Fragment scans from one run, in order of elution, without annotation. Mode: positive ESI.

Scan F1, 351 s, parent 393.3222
393.3217 100
349.2960 8
97.1013 4
375.2903 3
114.0598 3
391.2406 3
187.1474 3
350.1608 2
98.0688 2
155.0877 2
280.1454 2
109.0664 2
165.0777 2
196.0961 2
237.1254 2
133.0823 2
141.0918 2
347.2515 2
307.1918 2
335.2369 2
379.3414 2
157.0914 2
284.1846 2
330.3033 2
353.0680 2
177.1575 2
179.0910 2
228.1015 2
252.2031 2
276.7408 2
81.0732 2
140.0526 2
263.0841 2
356.2536 2
141.0596 2
158.1102 2

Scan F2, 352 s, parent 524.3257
524.3240 100
133.0874 48
307.2632 44
521.3162 27
522.3158 13
130.0978 12
507.3742 11
522.3590 11
155.0975 10
308.2707 9
505.3211 9
89.0604 8
184.0732 8
263.2532 8
149.1345 8
249.1227 8
167.0822 8
504.8340 8
521.8180 8
255.1537 8
433.1822 8
504.3508 8
175.1475 8
251.1727 8
119.0870 7
507.3261 7
321.2009 7
265.1716 7
315.2327 7
481.2696 7
125.0046 6
207.0555 6
293.2071 6
341.3119 6
193.1199 6
228.0707 6

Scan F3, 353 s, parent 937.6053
937.6065 100
933.6550 5
325.3224 4
934.6452 4
307.2614 4
933.5234 3
935.5291 3
823.5214 2
934.5269 2
595.3224 2
935.6533 1
728.1627 1
321.2404 1
599.1166 1
639.3306 1
839.5722 1
326.3226 1
598.3357 1
447.2897 1
597.3327 1
177.1114 1
618.3841 1
725.3870 1
709.3842 1
253.2443 1
393.3285 1
500.8289 1
501.3036 1
539.3051 1
734.4340 1
769.3882 1
839.6342 1
363.7161 1
695.4247 1
251.2018 1
285.2815 1

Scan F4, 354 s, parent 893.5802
893.5806 100
325.3230 6
889.6379 4
890.6376 4
307.2633 2
890.5558 2
891.5071 2
891.4612 1
326.3253 1
595.3378 1
245.1445 1
889.5300 1
779.4582 1
277.2166 1
308.2639 1
125.0913 1
199.0941 1
287.1421 1
709.9446 1
870.5843 1
351.1806 1
890.4894 1
447.2207 1
305.1735 1
397.0289 1
875.5555 1
401.3423 1
549.3641 1
891.6550 1
220.0688 1
331.1562 1
859.5224 1
888.6077 1
889.4148 1
441.2336 1
888.4255 1

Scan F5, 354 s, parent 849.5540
849.5525 100
325.3214 8
847.4672 3
326.3264 3
845.6110 3
846.5190 2
133.0827 2
551.3036 2
846.6017 2
847.3712 2
845.5587 2
308.2657 2
735.4506 1
449.2742 1
271.1102 1
736.4486 1
751.4991 1
218.1307 1
245.1490 1
723.9691 1
845.4438 1
221.1532 1
751.5452 1
352.3005 1
484.3185 1
290.1015 1
307.2534 1
171.1072 1
451.3017 1
632.3443 1
347.1795 1
95.0506 1
109.1057 1
193.1226 1
261.1457 1
474.3257 1

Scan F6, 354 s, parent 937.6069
937.6049 100
933.6506 4
307.2658 4
325.3243 3
934.6543 2
133.0838 2
639.3528 2
824.4964 1
309.2672 1
141.0929 1
299.1612 1
463.2850 1
599.3503 1
247.1730 1
393.3360 1
599.1291 1
730.8235 1
121.0652 1
754.4637 1
139.0774 1
178.1140 1
785.4067 1
791.3972 1
823.4802 1
935.5022 1
935.6035 1
195.1149 1
227.1241 1
933.5718 1
142.0880 1
155.0697 1
471.2554 1
600.0893 1
664.2847 1
308.2612 1
578.3372 1

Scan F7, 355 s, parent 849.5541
849.5533 100
325.3233 4
845.6115 3
307.2676 3
846.4912 3
846.6066 3
735.4617 2
133.0864 2
736.4504 2
184.0702 1
847.5633 1
846.5538 1
847.4365 1
393.3276 1
551.3027 1
259.1708 1
326.3234 1
623.3225 1
307.1847 1
395.3234 1
556.3184 1
89.0621 1
308.2613 1
117.0904 1
509.2766 1
830.4897 1
211.1823 1
241.2172 1
810.4944 1
173.0789 1
545.3831 1
845.4702 1
121.1022 1
183.0936 1
331.2461 1
360.2297 1

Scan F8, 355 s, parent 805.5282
805.5271 100
307.2539 5
801.5677 4
325.3258 4
691.4224 3
507.2888 3
451.2057 3
308.2647 2
802.5796 2
801.4710 2
803.4494 2
433.1839 2
707.4905 2
803.4871 2
441.2622 2
802.4783 1
535.3315 1
766.5488 1
439.2376 1
756.3610 1
658.7570 1
525.2769 1
196.1076 1
803.3998 1
460.3005 1
411.2261 1
654.1517 1
89.0554 1
363.2759 1
373.2367 1
169.1254 1
622.3899 1
150.0964 1
210.9643 1
588.2889 1
599.6503 1

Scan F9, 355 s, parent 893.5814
893.5813 100
325.3219 7
889.6396 5
307.2633 4
890.6259 3
123.1160 3
891.5337 3
890.5468 2
889.5574 2
451.2033 1
308.2667 1
165.0992 1
409.1754 1
732.5052 1
795.5255 1
595.3395 1
161.0625 1
189.1122 1
131.0480 1
309.2667 1
379.2052 1
121.1021 1
385.2021 1
422.2587 1
681.3746 1
776.1035 1
890.0347 1
263.0818 1
874.4567 1
889.4419 1
221.1553 1
269.1731 1
275.1875 1
508.2647 1
243.1555 1
265.1470 1

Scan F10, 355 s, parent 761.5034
761.4999 100
759.4242 6
325.3229 6
647.3874 5
759.4594 4
757.5516 3
577.3401 3
579.3273 2
184.0710 2
210.1217 2
415.1816 2
723.4355 2
729.4362 2
757.4912 2
758.4459 2
663.4636 2
191.1043 2
307.2728 2
326.3028 2
415.2439 2
685.0485 2
227.1276 2
307.3014 2
423.3100 2
470.2506 2
211.0919 2
393.3188 2
719.3704 2
746.4128 2
607.7987 1
438.3150 1
671.1450 1
749.8354 1
759.5450 1
159.1074 1
263.0843 1

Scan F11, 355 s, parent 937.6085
937.6062 100
933.6462 6
325.3289 5
934.5316 4
307.2605 3
935.5195 2
308.2862 2
639.3548 2
933.5510 2
245.1405 2
935.5839 2
308.2611 2
453.3307 2
133.0858 1
367.1677 1
289.2648 1
840.5602 1
361.2318 1
934.3917 1
189.1149 1
452.2757 1
385.1851 1
935.3826 1
935.6414 1
163.0381 1
184.0790 1
215.1322 1
309.2458 1
369.2234 1
578.2608 1
824.5029 1
916.7003 1
934.6056 1
217.1954 1
229.1559 1
754.9545 1

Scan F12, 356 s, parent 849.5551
849.5528 100
325.3245 9
845.6108 4
846.6073 4
847.5205 3
846.5543 3
308.2650 3
551.3092 2
307.2712 2
735.4453 2
393.3279 2
847.4039 1
751.4985 1
847.6051 1
845.4760 1
326.3255 1
752.5153 1
666.4172 1
569.3077 1
681.4867 1
304.2700 1
526.3815 1
533.3092 1
846.3872 1
462.2953 1
177.1099 1
213.1291 1
215.1343 1
282.2913 1
293.2175 1
319.1888 1
385.1873 1
418.2129 1
461.5310 1
666.8949 1
807.4297 1

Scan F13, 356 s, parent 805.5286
805.5283 100
325.3252 13
802.4669 4
133.0884 3
803.4755 3
801.5682 2
228.1701 2
415.1839 2
691.4250 2
802.5430 2
803.5807 2
433.1962 2
325.2786 2
111.0685 2
239.1439 2
434.1869 2
243.1254 2
183.1209 2
707.4877 2
801.4638 2
803.4197 2
359.1266 2
363.2130 2
361.1627 2
673.3669 2
225.1195 1
281.0710 1
307.2606 1
465.2922 1
255.1253 1
301.2712 1
690.4114 1
145.0949 1
263.1048 1
199.1261 1
752.4453 1

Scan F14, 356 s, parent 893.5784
893.5815 100
325.3176 8
889.6327 5
307.2641 4
780.4865 3
710.4315 3
667.3444 2
890.6437 2
326.3229 2
891.5285 2
323.2580 2
890.5596 2
891.5897 2
327.3252 2
889.4345 2
184.0732 2
308.2669 2
649.2831 2
891.4344 2
552.3891 1
548.4583 1
222.1464 1
525.6457 1
127.0750 1
598.1740 1
111.0771 1
134.0977 1
713.4655 1
779.4332 1
808.6351 1
282.2779 1
439.1758 1
555.2858 1
448.8109 1
131.0492 1
165.0918 1

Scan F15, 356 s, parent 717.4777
717.4757 100
715.4374 11
603.3757 6
714.4173 6
714.4471 6
133.0862 6
337.2008 5
178.1166 4
697.4810 4
171.1067 4
177.1152 4
678.4287 4
181.0856 3
293.2060 3
370.2065 3
153.0904 3
187.1059 3
423.2388 3
227.1191 3
659.4261 3
149.0986 3
418.7988 3
126.0417 3
243.1426 3
325.3200 3
715.5172 3
111.0763 3
127.0882 3
431.0669 3
700.4434 3
105.0737 3
160.0906 3
232.1331 3
281.1435 3
491.2635 3
143.1132 3

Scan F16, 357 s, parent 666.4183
666.4158 100
663.9378 36
664.4206 29
663.4059 22
133.0844 21
177.1134 18
655.4375 11
307.2674 10
221.1337 9
89.0603 9
275.2063 9
663.4675 8
243.1525 8
143.0886 8
265.1648 7
287.1779 7
663.3380 6
175.0950 6
131.0664 6
301.2824 5
454.2915 5
419.2318 5
326.3268 5
289.1632 5
283.1718 4
264.1707 4
549.3113 4
307.2140 4
656.0396 4
85.1023 4
309.1906 4
276.1504 4
241.0894 4
649.3752 4
173.1191 4
210.1109 4

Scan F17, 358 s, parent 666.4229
666.4159 100
663.9343 32
663.4102 20
664.4351 17
221.1366 7
133.0872 7
89.0579 6
655.4333 5
87.0436 5
177.1136 4
177.0973 4
663.3607 4
301.2743 4
309.1938 4
529.3179 4
95.0818 4
569.3273 3
188.1030 3
353.2194 3
367.2139 3
632.3956 3
275.1133 3
338.2372 3
164.1246 3
291.2263 3
375.1971 3
658.0737 3
663.8582 3
165.1555 2
276.1551 2
307.1985 2
178.1128 2
199.1196 2
213.2212 2
265.1597 2
191.0674 2

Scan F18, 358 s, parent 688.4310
688.4315 100
685.9500 46
686.4582 33
133.0865 21
685.4247 17
677.4411 13
177.1119 11
134.0883 10
99.1177 8
669.4083 7
243.1552 7
677.9266 6
685.3468 6
377.2099 6
479.2403 6
228.1403 6
89.0566 6
566.3753 6
249.1125 6
627.4772 6
159.1020 6
686.2147 6
509.8094 5
166.0885 5
678.4529 5
294.7250 5
325.3201 5
686.9127 5
144.0744 4
233.0700 4
303.1781 4
419.2409 4
529.3468 4
175.0740 4
221.1349 4
238.1454 4

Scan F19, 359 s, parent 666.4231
666.4155 100
663.9336 32
664.4463 21
133.0843 13
177.1120 11
663.4089 11
265.1645 9
221.1391 8
89.0607 7
113.1331 4
243.1486 4
307.2619 4
487.3020 4
325.3243 3
178.1175 3
627.4329 3
655.9280 3
99.1153 3
664.2930 3
85.0996 3
201.1119 3
227.2040 3
628.4645 3
298.6725 3
589.4343 3
633.4106 3
649.3847 3
655.4168 3
302.2633 3
95.0864 3
149.0970 3
481.2979 3
193.1205 2
267.1955 2
163.1086 2
257.2488 2

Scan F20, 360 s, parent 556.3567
556.3488 100
133.0854 13
89.0590 13
177.1101 9
553.8746 8
554.3802 6
221.1373 6
545.3555 5
545.8729 5
166.0885 4
227.2035 4
232.1259 3
199.1274 3
265.1606 3
293.2100 3
80.0551 3
227.1288 3
168.1076 2
419.2265 2
155.1006 2
360.2457 2
254.1416 2
309.2465 2
415.1883 2
228.2060 2
333.1818 2
554.6685 2
188.1067 2
369.2297 2
83.0863 2
131.0698 2
377.2129 2
553.3343 2
228.1341 2

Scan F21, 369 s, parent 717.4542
717.4515 100
714.9744 43
715.4720 41
177.1110 13
89.0607 11
199.1312 8
133.0875 8
221.1366 7
706.4572 5
706.9683 4
714.4482 4
265.1653 4
313.2811 4
455.3720 3
271.2692 3
188.1062 3
707.4651 3
99.1176 2
533.2993 2
85.1107 2
243.1427 2
353.2180 2
715.3711 2
227.1387 2
333.1819 2
467.3105 2
387.2361 2
192.0918 2
184.0758 2
419.2218 2
87.0508 2
147.1148 2
527.3107 2
684.9465 2

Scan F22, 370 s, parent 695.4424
695.4363 100
693.4752 57
692.9583 32
133.0856 11
89.0607 8
684.4530 5
684.9501 4
177.1123 4
243.1554 4
692.4178 3
397.2402 3
99.1148 2
117.0899 2
184.0766 2
190.1242 2
221.1391 2
291.1955 2
222.1415 2
85.1020 2
219.1279 2
685.4715 2
691.4361 2
289.1577 2
309.2000 2
312.2404 2
323.2317 2
649.3892 1
692.0993 1
171.1036 1
265.1593 1
305.1681 1
367.2618 1
684.7089 1

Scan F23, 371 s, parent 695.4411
695.4373 100
693.4703 40
692.9595 31
133.0874 7
89.0590 7
221.1380 5
177.1139 5
243.1540 4
684.4505 4
692.4201 4
265.1653 4
199.1272 3
684.9558 3
85.1032 3
144.0735 3
309.1858 2
117.0895 2
161.1183 1
323.2330 1
99.1175 1
662.4406 1
692.3618 1
131.0697 1
146.0945 1
183.2098 1
276.1538 1
271.2709 1
212.1377 1
227.2326 1
155.0954 1
254.1401 1
188.1020 1
102.0669 1
315.2848 1

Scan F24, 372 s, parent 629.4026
629.3976 100
626.9222 16
627.4164 14
133.0859 12
626.3867 8
177.1129 8
89.0605 7
221.1374 6
618.4039 5
243.1541 3
618.9081 3
265.1628 2
85.1025 2
199.1218 2
124.0833 2
254.1400 2
99.1178 2
315.3002 2
596.3953 2
80.0534 1
188.1071 1
222.1406 1
127.1496 1
331.2183 1
345.2457 1
364.2046 1
619.4020 1
389.2689 1
166.0892 1
241.1447 1

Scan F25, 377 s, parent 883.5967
883.5959 100
880.6531 3
881.5750 2
879.6477 2
89.0620 1
133.0848 1
134.0895 1
880.5234 1
879.5421 1
881.4481 1
517.3253 1
353.3131 1
881.5223 1
394.3153 1
881.6432 1

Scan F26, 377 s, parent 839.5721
839.5698 100
837.5532 4
835.6153 3
836.6099 1
133.0834 1
837.4642 1
259.1523 1

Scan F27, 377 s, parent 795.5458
795.5429 100
793.5305 5
791.5805 2
792.5803 2
791.5035 1
793.6279 1
792.4733 1

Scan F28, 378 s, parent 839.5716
839.5708 100
837.5576 4
836.6239 1
835.6213 1
133.0856 1
837.5005 1
89.0652 1
818.5954 1

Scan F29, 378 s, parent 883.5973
883.5963 100
879.6404 2
881.5634 1
880.6478 1
879.5133 1

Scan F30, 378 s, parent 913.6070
913.6057 100
909.6516 2
910.6540 2
911.6470 1
89.0601 1
449.2632 1

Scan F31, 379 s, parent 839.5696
839.5692 100
837.5483 3
836.6230 2
835.6207 2
837.6111 1
465.2853 1

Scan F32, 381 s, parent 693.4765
693.4760 100
690.5271 1

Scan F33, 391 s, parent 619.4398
619.4397 100
540.0061 1

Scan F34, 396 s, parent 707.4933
707.4918 100
704.5440 1

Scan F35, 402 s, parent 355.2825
353.3527 100
355.2819 71
309.3277 5

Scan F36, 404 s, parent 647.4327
647.4343 100
645.4532 6
644.4938 5
270.3122 4
644.4221 4
283.1809 3
467.3477 3
114.0554 3
260.1691 3
627.4291 3
645.3936 3
367.1911 3
611.3505 3
288.7244 2
183.0889 2
225.1711 2
367.2505 2
150.0944 2
177.1158 2
236.1577 2
312.1984 2
327.1896 2
427.3158 2
433.2924 2
426.3176 2
436.1922 2
165.0498 2
435.3262 2
462.8212 2
584.4440 2
86.0889 2
388.2908 2
478.3496 2
95.0835 2
123.1195 2
161.0611 2

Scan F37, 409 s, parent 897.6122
897.6124 100
534.3429 4
184.0719 3
485.2919 3
893.5283 3
895.4943 3
895.5735 2
720.0256 2
369.3203 2
448.2303 2
894.5834 2
102.0681 2
153.0974 2
349.1612 2
640.4481 2
291.1740 2
283.2863 2
532.3787 2
615.4858 2
189.1011 2
435.2648 2
252.0800 2
705.3824 2
661.9553 2
638.5649 2
894.5537 2
274.1989 2
313.0013 2
341.2096 2
735.0547 2
371.2145 2
507.3605 2
894.7583 2
183.1002 1
227.0506 1
411.2229 1

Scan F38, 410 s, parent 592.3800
592.3795 100
589.4274 66
590.4266 33
589.9009 14
133.0872 7
581.3870 7
89.0612 7
159.1154 4
590.5150 4
221.1330 4
411.3591 4
282.2794 3
581.8871 3
93.0688 3
99.0799 3
166.0907 3
333.1919 3
395.3716 3
308.2296 2
582.4135 2
419.3159 2
141.1610 2
209.1318 2
243.1506 2
411.3247 2
559.3875 2
217.1046 2
308.7292 2
483.2623 2
87.0396 2
313.2856 2
243.1732 2
111.0739 2
275.2256 2
255.2190 2
483.2982 2

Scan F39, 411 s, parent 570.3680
570.3671 100
133.0851 9
89.0597 7
567.8805 7
568.3798 6
559.8710 4
177.1071 4
553.4361 3
554.4307 3
568.3304 3
146.1024 2
567.3781 2
210.1171 2
567.3524 2
166.0943 2
144.0789 2
461.7646 2
213.2187 2
385.3209 2
553.3943 2
559.3824 2
308.2210 2
381.2772 2
265.1650 1
276.1566 1
330.3182 1
560.3870 1
568.2963 1
297.2216 1
124.0836 1
188.1073 1
497.2366 1
509.4189 1
183.1108 1
221.1342 1
374.2704 1

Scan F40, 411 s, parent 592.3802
592.3798 100
589.4281 88
590.4236 29
589.9044 10
581.8942 7
177.1123 7
411.3656 6
127.1456 5
89.0593 5
590.5226 4
581.3875 4
175.0978 4
81.0718 4
221.1393 3
276.1551 3
281.2978 3
188.0997 3
232.1317 3
331.7647 3
210.1176 3
412.3676 3
559.4009 3
254.1334 3
435.3302 3
197.2260 2
133.0855 2
419.2286 2
413.2843 2
232.1120 2
247.2462 2
581.2590 2
102.0667 2
155.1061 2
304.1384 2
146.0920 2
